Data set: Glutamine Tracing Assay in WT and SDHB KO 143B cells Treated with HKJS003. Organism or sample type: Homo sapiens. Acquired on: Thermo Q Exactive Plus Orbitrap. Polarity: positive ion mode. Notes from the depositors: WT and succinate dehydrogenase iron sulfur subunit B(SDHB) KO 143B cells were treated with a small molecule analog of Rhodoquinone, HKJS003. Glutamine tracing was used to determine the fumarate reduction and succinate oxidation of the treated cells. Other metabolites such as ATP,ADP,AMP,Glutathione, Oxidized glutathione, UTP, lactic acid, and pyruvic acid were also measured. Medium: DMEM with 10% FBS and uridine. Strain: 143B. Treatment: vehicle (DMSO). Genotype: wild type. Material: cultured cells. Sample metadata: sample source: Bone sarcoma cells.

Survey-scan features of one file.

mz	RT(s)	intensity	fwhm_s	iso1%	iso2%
135.061	521	1.9e6	8	-	-
171.077	521	6.0e5	14	-	-
95.061	521	5.2e5	68	-	-
89.055	522	2.1e7	10	-	-
84.045	522	5.5e6	6	-	-
107.066	522	5.3e6	8	-	-
102.055	522	1.6e6	13	-	-
198.053	522	5.5e5	10	-	-
136.051	522	5.5e5	6	-	-
103.059	522	3.8e5	13	-	-
174.087	522	3.8e5	17	-	-
153.077	524	8.9e7	11	1	1
154.074	524	8.2e7	11	-	-
135.067	524	2.8e7	11	-	-
148.061	524	2.8e7	11	18	17
149.058	524	2.3e7	11	19	18
88.058	524	2.0e7	7	-	-
151.071	524	1.9e7	11	-	-
152.068	524	1.6e7	11	-	-
130.050	524	9.9e6	11	15	17
131.047	524	8.0e6	10	17	20
133.060	524	5.9e6	13	-	-
106.069	524	5.5e6	13	-	-
134.057	524	5.4e6	8	-	-
216.063	524	4.9e6	11	5	-
152.074	524	4.3e6	11	-	-
86.052	524	4.0e6	11	-	-
87.049	524	3.9e6	10	-	-
176.093	524	2.0e6	13	-	-
85.048	524	1.3e6	11	-	-
104.062	524	1.3e6	11	-	-
106.050	524	1.3e6	11	-	-
86.045	524	1.2e6	11	-	-
105.059	524	1.2e6	10	-	-
238.045	524	1.0e6	10	-	-
400.142	524	9.9e5	11	-	-
87.055	524	8.1e5	10	-	-
118.061	524	5.8e5	11	-	-
175.084	524	5.0e5	10	-	-
172.074	524	4.9e5	13	21	-
104.056	524	4.3e5	8	-	-
399.145	525	9.6e6	11	11	8
262.051	525	5.4e6	31	-	-
106.069	525	5.1e6	7	-	-
159.077	525	1.5e6	14	-	-
134.063	525	1.5e6	13	-	-
103.052	525	1.4e6	11	-	-
86.097	525	1.3e6	7	-	-
246.156	525	7.2e5	10	-	-
402.135	525	6.4e5	13	-	-
250.093	525	5.0e5	10	-	-
84.045	527	5.3e6	7	-	-
85.042	527	4.2e6	6	-	-
176.103	527	1.6e6	13	8	-
206.055	528	5.0e6	18	5	-
222.029	528	9.3e5	10	-	-
153.084	528	7.2e5	7	-	-
399.130	528	4.9e5	7	-	-
184.093	528	3.9e5	16	-	-
395.161	529	9.2e5	21	24	-
184.073	531	4.3e8	17	6	1
125.000	531	1.9e6	16	-	-
582.211	531	6.6e5	13	38	-
140.011	531	4.6e5	13	-	-
367.139	532	9.4e7	14	11	2
88.076	532	4.3e6	11	-	-
427.106	532	3.0e6	16	18	-
389.122	532	2.2e6	16	11	-
104.107	532	1.5e6	11	-	-
185.071	532	1.4e6	18	-	-
162.076	532	8.0e5	11	-	-
572.188	532	7.3e5	11	-	-
378.124	532	6.3e5	10	37	-
74.097	534	1.9e7	16	-	-
550.206	534	5.0e6	9	14	-
98.985	534	6.8e5	16	-	-
184.066	535	2.5e6	20	-	-
136.064	538	4.5e6	16	-	-
116.107	538	4.3e5	61	-	-
114.067	541	1.7e6	6	-	-
88.076	542	4.4e6	7	-	-
428.037	542	5.0e5	13	-	-
96.081	544	5.9e5	77	-	-
74.097	545	2.0e7	9	4	-
90.092	545	1.1e6	197	-	-
395.109	545	5.6e5	10	-	-
212.043	548	7.8e6	11	4	1
139.052	548	9.2e5	6	-	-
625.116	548	4.7e5	13	51	14
608.089	549	6.2e6	13	48	13
88.076	549	4.4e6	6	-	-
422.036	549	7.2e5	11	11	-
245.113	549	4.2e5	13	-	-
118.087	551	7.1e6	198	-	-
204.087	551	5.9e6	11	8	4
138.055	551	2.9e6	10	8	4
205.084	551	2.3e6	10	9	14
187.073	551	1.3e6	9	11	11
405.010	551	1.1e6	11	11	-
144.066	551	9.6e5	10	7	-
653.147	551	5.3e5	16	56	18
168.066	551	5.3e5	10	-	-
96.045	551	5.0e5	14	-	-
145.063	551	4.9e5	9	-	-
630.072	554	4.7e5	17	51	14
136.064	557	2.6e6	12	-	-
277.140	562	3.6e6	12	13	3
282.156	562	1.4e6	12	5	-
399.145	562	4.9e5	14	-	-
74.097	565	1.8e7	6	-	-
156.077	565	4.4e6	16	7	-
136.064	565	1.9e6	45	-	-
111.092	565	1.8e6	32	-	-
146.165	565	6.9e5	12	10	-
299.122	565	6.3e5	10	12	-
234.077	565	4.2e5	10	-	-
232.141	567	1.2e6	9	8	15
262.151	567	6.2e5	10	10	-
335.074	577	9.4e5	12	9	-
111.092	578	1.9e6	24	-	-
223.075	580	9.4e6	13	7	5
320.021	580	6.2e5	17	-	-
245.057	580	6.1e5	17	9	-
134.027	580	4.5e5	13	-	-
278.994	581	5.6e5	16	-	-
88.022	581	5.6e5	16	-	-
224.072	581	4.1e5	14	-	-
74.097	588	2.0e7	10	-	-
104.107	588	5.3e6	16	-	-
144.982	593	5.4e5	97	-	-
74.097	594	1.8e7	6	-	-
104.107	595	1.2e7	7	-	-
529.970	595	4.9e5	13	35	24
508.003	597	3.2e6	14	17	5
584.089	598	1.2e6	13	20	5
405.010	600	2.6e6	13	10	2
422.036	600	9.5e5	13	10	-
105.111	603	8.0e5	20	6	-
74.097	611	2.0e7	10	-	-
111.092	613	1.9e6	10	-	-
306.095	613	5.1e5	12	10	-
127.039	614	5.5e5	12	-	-
350.156	614	5.2e5	12	21	-
225.016	614	4.6e5	13	-	-
283.019	616	9.4e5	14	8	-
305.098	616	6.1e5	12	-	-
88.076	617	4.6e6	6	-	-
122.072	619	7.4e5	36	-	-
74.097	620	1.9e7	10	-	-
265.112	620	2.2e6	32	13	5
111.092	623	1.8e6	10	-	-
397.165	624	8.8e5	26	17	-
74.097	626	1.9e7	13	-	-
203.150	632	1.8e6	17	9	-
90.092	632	1.6e6	213	-	-
242.642	635	8.7e5	15	27	-
142.948	638	4.3e5	41	-	-
74.097	640	2.0e7	6	-	-
155.129	646	4.1e5	152	-	-
74.097	648	1.9e7	17	0	-
619.174	648	6.4e5	12	41	14
618.177	648	6.1e5	10	-	-
613.160	648	5.1e5	12	56	25
249.072	653	5.3e5	13	11	-
484.976	656	1.1e6	14	11	3
502.003	656	6.4e5	14	11	-
74.097	661	1.7e7	6	-	-
74.097	665	1.9e7	10	-	-
88.076	672	4.6e6	10	-	-
74.097	675	1.9e7	9	-	-
88.076	675	5.0e6	6	-	-
189.160	678	1.5e6	15	10	-
74.097	682	1.9e7	19	-	-
116.071	682	1.7e6	20	7	-
133.097	684	1.5e6	17	6	-
115.087	685	4.5e5	22	8	-
144.982	690	5.2e5	64	-	-
161.129	700	1.7e6	20	9	-
144.102	700	8.1e5	20	7	-
369.250	700	5.5e5	20	20	-
372.035	700	4.9e5	52	-	-
74.097	711	2.0e7	32	-	-
88.076	713	5.0e6	20	-	-
74.097	722	1.9e7	10	-	-
88.076	723	5.1e6	12	-	-
111.092	724	1.8e6	119	-	-
88.076	729	5.0e6	7	-	-
137.071	733	1.8e6	6	-	-
74.097	739	1.8e7	10	-	-
88.076	739	4.8e6	6	-	-
146.165	742	6.2e5	27	-	-
191.077	742	4.5e5	23	-	-
218.186	743	5.1e5	35	9	-
169.095	743	4.1e5	23	-	-
84.081	745	3.5e6	10	6	-
138.075	745	1.1e6	7	-	-
129.103	745	5.3e5	20	-	-
147.113	746	1.6e7	17	0	-
130.087	746	9.0e6	17	7	-
148.116	746	1.0e6	17	6	-
